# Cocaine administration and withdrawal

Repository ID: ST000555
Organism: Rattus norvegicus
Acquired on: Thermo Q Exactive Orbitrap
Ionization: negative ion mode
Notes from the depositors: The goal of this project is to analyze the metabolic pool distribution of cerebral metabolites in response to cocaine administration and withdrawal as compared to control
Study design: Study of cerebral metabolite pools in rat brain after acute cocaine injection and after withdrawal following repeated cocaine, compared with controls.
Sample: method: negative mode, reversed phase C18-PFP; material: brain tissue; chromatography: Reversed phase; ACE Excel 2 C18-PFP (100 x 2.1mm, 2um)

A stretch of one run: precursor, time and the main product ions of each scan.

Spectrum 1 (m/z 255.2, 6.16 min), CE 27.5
84.9 9
112.0 6
120.9 9
148.2 16
165.8 6
195.3 20
204.3 21
210.0 12
211.1 82
219.1 12
221.8 10
227.4 13
236.4 58
237.2 150
238.2 58
239.1 9
255.3 999

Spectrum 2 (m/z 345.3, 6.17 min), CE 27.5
313.3 999
314.3 149

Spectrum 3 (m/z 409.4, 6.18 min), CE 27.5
335.2 999
336.3 233
349.3 42
352.3 40
391.2 145
392.3 59

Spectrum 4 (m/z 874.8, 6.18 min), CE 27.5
741.7 999
742.7 542
743.7 183

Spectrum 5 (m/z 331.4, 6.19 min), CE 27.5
313.3 999
314.3 244
331.3 52

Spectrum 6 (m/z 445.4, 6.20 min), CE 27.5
191.0 103
295.3 41
313.3 999
314.3 208
415.4 317
416.4 110
427.4 140

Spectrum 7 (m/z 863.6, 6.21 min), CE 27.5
283.2 41
419.4 68
487.4 51
540.2 282
541.4 48
581.5 101
690.3 100
708.3 81
714.5 47
715.5 251
716.6 59
741.6 999
742.7 295
775.9 43
785.5 136
786.7 54
800.6 457
801.8 159
810.7 51
811.6 52
822.3 105
823.7 180
824.7 53
833.6 46
845.8 104

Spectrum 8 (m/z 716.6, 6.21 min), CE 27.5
255.2 329
281.2 999
282.3 127
452.3 181
627.6 160

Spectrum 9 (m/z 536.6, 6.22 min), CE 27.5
181.2 50
207.1 155
283.3 51
293.4 118
308.4 73
310.3 477
311.4 546
312.4 93
336.4 950
337.4 186
352.4 226
353.4 53
488.5 156
489.6 50
504.5 333
505.5 116
506.6 999
507.5 372
518.5 62

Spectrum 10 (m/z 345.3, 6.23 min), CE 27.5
313.3 999
314.3 214
331.3 53

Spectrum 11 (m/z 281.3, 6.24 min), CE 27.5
155.1 65
183.2 63
205.4 53
224.3 41
225.0 43
236.1 59
237.1 81
244.5 118
248.4 59
249.4 62
253.1 85
261.6 40
262.5 795
263.3 999
264.3 144
281.2 981

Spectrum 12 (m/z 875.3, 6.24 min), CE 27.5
728.7 88
741.7 999
742.7 584
743.8 217

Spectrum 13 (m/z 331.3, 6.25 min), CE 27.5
313.3 999
314.2 209
331.2 48

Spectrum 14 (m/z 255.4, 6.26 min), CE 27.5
168.1 16
175.0 20
181.1 29
183.1 22
192.2 19
204.1 18
211.1 120
212.2 20
226.0 12
227.0 16
235.6 39
237.1 263
238.1 36
240.0 28
255.2 999

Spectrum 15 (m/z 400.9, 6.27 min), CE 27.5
294.9 865
400.8 999

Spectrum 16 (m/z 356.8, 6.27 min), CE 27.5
294.9 999
310.4 83
311.5 202
312.6 964
337.0 49

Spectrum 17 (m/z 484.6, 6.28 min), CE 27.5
400.9 107
440.9 999

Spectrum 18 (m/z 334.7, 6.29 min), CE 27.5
295.0 999

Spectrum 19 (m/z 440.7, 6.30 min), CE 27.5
335.0 102
378.3 88
378.9 153
400.9 999
401.9 55

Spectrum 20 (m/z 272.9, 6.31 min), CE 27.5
228.9 999

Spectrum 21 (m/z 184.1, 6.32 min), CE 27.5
69.0 124
89.0 649
93.1 94
96.8 132
101.1 58
109.0 277
111.2 79
112.9 57
113.8 49
121.1 139
122.7 56
125.0 144
137.0 41
138.9 999
140.0 131
140.9 309
151.0 42
151.9 60
153.1 181
155.1 57
165.1 746
166.1 163
167.1 59
168.1 92

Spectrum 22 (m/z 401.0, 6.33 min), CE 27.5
294.9 777
296.1 34
377.9 50
400.9 999

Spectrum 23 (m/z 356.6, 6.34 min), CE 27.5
163.0 52
165.0 74
294.9 999
297.3 43
308.5 45
310.8 57
311.8 210
312.6 831
314.0 70
333.8 326
334.5 44
337.7 142
339.0 100
342.9 133
348.0 48

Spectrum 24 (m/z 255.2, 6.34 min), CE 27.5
113.0 103
146.7 56
182.1 74
183.4 72
184.1 58
193.9 85
210.4 131
211.1 156
212.1 135
223.0 192
227.0 55
236.8 999
237.9 48
255.1 677

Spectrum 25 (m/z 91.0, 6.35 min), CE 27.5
59.0 47
70.9 37
89.0 22
90.9 999

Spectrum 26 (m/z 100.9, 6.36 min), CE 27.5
57.0 161
101.0 999

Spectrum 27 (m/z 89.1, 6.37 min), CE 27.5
88.0 65
88.9 999

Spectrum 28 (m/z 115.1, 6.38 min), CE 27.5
70.9 62
96.9 13
114.9 999

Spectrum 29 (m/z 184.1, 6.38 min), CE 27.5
56.9 48
69.0 152
89.0 420
93.1 210
109.1 102
116.2 51
121.2 70
125.1 280
137.0 99
139.0 999
140.0 113
141.0 135
142.9 104
150.9 255
155.1 156
157.0 59
165.0 569
165.9 141
166.9 74

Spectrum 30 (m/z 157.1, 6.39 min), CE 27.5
111.0 8
112.1 5
113.0 77
114.0 7
116.1 13
127.1 6
128.2 12
129.0 6
138.1 14
139.0 72
157.1 999

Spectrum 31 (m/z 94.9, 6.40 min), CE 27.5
94.0 57
94.9 999

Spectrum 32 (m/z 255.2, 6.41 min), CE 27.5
235.9 43
237.0 999
254.9 134

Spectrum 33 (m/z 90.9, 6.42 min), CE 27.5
59.1 55
70.9 39
74.9 7
89.0 25
91.0 999

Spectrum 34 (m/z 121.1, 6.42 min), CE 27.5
77.0 21
92.9 10
121.0 999

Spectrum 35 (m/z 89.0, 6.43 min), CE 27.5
88.9 999

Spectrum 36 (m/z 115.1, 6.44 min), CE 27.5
59.0 7
70.9 31
96.8 21
115.0 999

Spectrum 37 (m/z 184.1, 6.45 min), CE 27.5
69.0 51
89.0 999
92.0 52
93.1 102
97.0 212
100.7 52
109.0 387
111.1 111
113.0 152
124.9 252
127.1 74
135.0 97
138.5 118
139.1 589
140.0 96
140.9 359
143.1 41
153.2 53
165.0 885
166.0 159
167.1 66
174.0 54

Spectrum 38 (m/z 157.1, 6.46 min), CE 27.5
102.0 5
111.1 6
112.8 57
114.0 5
125.0 7
126.8 14
127.8 7
128.8 9
138.0 12
139.1 63
157.0 999

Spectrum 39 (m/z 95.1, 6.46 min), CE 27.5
94.2 99
94.9 999

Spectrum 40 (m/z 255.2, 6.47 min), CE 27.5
236.1 117
236.9 999
255.1 208

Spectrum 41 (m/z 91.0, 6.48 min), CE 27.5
59.0 51
70.9 79
88.9 30
91.0 999

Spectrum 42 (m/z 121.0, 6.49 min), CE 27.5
77.1 33
121.0 999

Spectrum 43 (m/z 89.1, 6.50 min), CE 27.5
88.1 82
88.9 999

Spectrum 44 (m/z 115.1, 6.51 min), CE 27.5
71.1 14
97.0 11
114.9 999

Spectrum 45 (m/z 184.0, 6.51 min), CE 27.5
57.1 92
69.0 138
88.9 669
93.0 45
95.1 84
101.0 184
109.0 313
114.3 56
125.1 73
137.2 83
139.0 774
140.0 202
141.0 139
142.0 73
146.9 40
153.0 61
155.1 108
157.1 60
165.0 999
166.0 84
175.0 90

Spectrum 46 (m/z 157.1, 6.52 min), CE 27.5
82.0 14
87.1 7
98.1 8
100.8 12
111.1 27
111.8 8
113.0 131
122.9 6
126.9 12
127.9 15
129.0 18
138.0 13
139.1 148
157.0 999

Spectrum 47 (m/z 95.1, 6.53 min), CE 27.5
93.9 58
94.9 999

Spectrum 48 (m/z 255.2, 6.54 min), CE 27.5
210.9 56
236.9 999
237.9 70
245.9 68
255.0 156

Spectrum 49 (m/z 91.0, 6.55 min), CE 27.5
58.9 56
70.9 75
89.0 33
91.0 999

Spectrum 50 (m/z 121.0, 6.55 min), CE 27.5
76.8 42
101.1 8
120.9 999

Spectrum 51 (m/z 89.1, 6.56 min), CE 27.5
88.2 117
88.9 999
